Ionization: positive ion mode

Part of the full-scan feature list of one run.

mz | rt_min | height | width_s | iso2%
130.971 | 0.15 | 4.0e1 | 5 | -
158.965 | 0.36 | 6.9e1 | 16 | -
113.966 | 0.37 | 3.9e1 | 8 | -
113.965 | 0.58 | 4.5e1 | 9 | -
158.962 | 0.60 | 6.2e1 | 7 | -
130.969 | 0.61 | 3.9e1 | 23 | -
254.947 | 0.70 | 1.9e2 | 4 | -
213.919 | 0.70 | 1.5e2 | 4 | -
640.888 | 0.70 | 1.1e2 | 3 | -
114.990 | 0.70 | 9.8e1 | 4 | -
184.964 | 0.70 | 8.5e1 | 3 | -
671.842 | 0.70 | 7.4e1 | 2 | -
641.880 | 0.70 | 6.8e1 | 3 | -
670.846 | 0.70 | 6.8e1 | 2 | -
183.968 | 0.70 | 6.7e1 | 3 | -
384.931 | 0.70 | 6.1e1 | 3 | -
110.003 | 0.71 | 7.0e2 | 3 | -
223.992 | 0.71 | 3.0e2 | 4 | -
111.012 | 0.71 | 2.3e2 | 4 | -
140.963 | 0.71 | 2.3e2 | 4 | -
112.009 | 0.71 | 2.2e2 | 4 | -
200.975 | 0.71 | 1.6e2 | 4 | -
128.022 | 0.71 | 1.2e2 | 5 | -
224.994 | 0.71 | 1.0e2 | 4 | -
151.038 | 0.71 | 1.0e2 | 4 | -
382.934 | 0.71 | 8.0e1 | 3 | -
231.930 | 0.71 | 6.9e1 | 3 | -
214.919 | 0.71 | 5.3e1 | 3 | -
270.950 | 0.71 | 4.1e1 | 3 | -
182.965 | 0.72 | 2.0e2 | 4 | -
112.968 | 0.72 | 7.3e1 | 4 | -
201.978 | 0.72 | 6.5e1 | 3 | -
669.846 | 0.72 | 5.3e1 | 4 | -
129.040 | 0.72 | 4.9e1 | 4 | -
149.960 | 0.74 | 3.9e1 | 3 | -
510.788 | 0.77 | 1.0e2 | 3 | -
778.645 | 0.78 | 1.7e2 | 3 | -
694.684 | 0.78 | 1.4e2 | 3 | -
444.802 | 0.78 | 1.2e2 | 2 | -
190.914 | 0.78 | 1.1e2 | 2 | -
948.570 | 0.78 | 1.0e2 | 3 | -
1200.456 | 0.78 | 8.1e1 | 2 | -
459.781 | 0.78 | 6.9e1 | 4 | -
1040.524 | 0.78 | 6.5e1 | 3 | -
930.590 | 0.78 | 6.4e1 | 3 | -
1366.379 | 0.78 | 5.3e1 | 2 | -
1352.406 | 0.78 | 4.4e1 | 3 | -
290.847 | 0.79 | 2.6e3 | 3 | 36
206.882 | 0.79 | 1.6e3 | 2 | -
542.732 | 0.79 | 1.2e3 | 3 | -
458.772 | 0.79 | 9.3e2 | 3 | -
122.924 | 0.79 | 9.2e2 | 4 | -
544.731 | 0.79 | 6.2e2 | 4 | -
208.888 | 0.79 | 5.3e2 | 4 | -
526.762 | 0.79 | 4.4e2 | 3 | -
460.772 | 0.79 | 4.3e2 | 3 | -
528.762 | 0.79 | 2.2e2 | 2 | -
374.813 | 0.79 | 2.0e2 | 3 | -
626.701 | 0.79 | 1.8e2 | 3 | -
794.623 | 0.79 | 1.8e2 | 2 | -
546.734 | 0.79 | 1.5e2 | 4 | -
796.621 | 0.79 | 1.3e2 | 3 | -
1048.513 | 0.79 | 1.2e2 | 3 | -
358.843 | 0.79 | 1.1e2 | 3 | -
462.771 | 0.79 | 8.0e1 | 3 | -
998.551 | 0.79 | 6.3e1 | 3 | -
762.677 | 0.79 | 6.3e1 | 3 | -
1081.507 | 0.79 | 6.2e1 | 3 | -
1038.507 | 0.79 | 6.1e1 | 2 | -
1292.411 | 0.79 | 5.9e1 | 2 | -
1286.425 | 0.79 | 5.1e1 | 2 | -
702.637 | 0.79 | 4.6e1 | 3 | -
950.557 | 0.79 | 4.5e1 | 4 | -
1158.477 | 0.79 | 4.3e1 | 3 | -
999.534 | 0.79 | 4.1e1 | 2 | -
1047.507 | 0.79 | 5.8e1 | 3 | -
532.724 | 0.79 | 5.2e1 | 2 | -
1370.390 | 0.79 | 5.2e1 | 3 | -
210.888 | 0.79 | 5.0e1 | 2 | -
212.850 | 0.82 | 1.9e2 | 4 | -
133.062 | 0.82 | 1.4e2 | 2 | -
105.114 | 0.82 | 8.2e1 | 3 | -
305.142 | 0.83 | 6.0e1 | 3 | -
148.060 | 0.85 | 4.0e2 | 3 | -
130.050 | 0.85 | 3.3e2 | 4 | -
102.057 | 0.85 | 8.8e1 | 3 | -
147.077 | 0.86 | 2.6e2 | 4 | -
185.037 | 0.86 | 7.3e1 | 3 | -
219.030 | 0.87 | 9.2e1 | 3 | -
215.021 | 0.88 | 5.4e1 | 3 | -
455.120 | 0.89 | 2.2e2 | 3 | -
212.847 | 0.89 | 3.8e1 | 4 | -
138.056 | 0.90 | 2.6e2 | 3 | -
293.067 | 0.91 | 2.9e2 | 2 | -
116.069 | 0.92 | 3.5e2 | 3 | -
382.085 | 0.94 | 5.3e2 | 5 | -
325.116 | 0.94 | 4.5e2 | 2 | -
127.041 | 0.94 | 2.0e2 | 3 | -
544.138 | 0.94 | 1.2e2 | 2 | -
685.244 | 0.94 | 1.2e2 | 2 | -
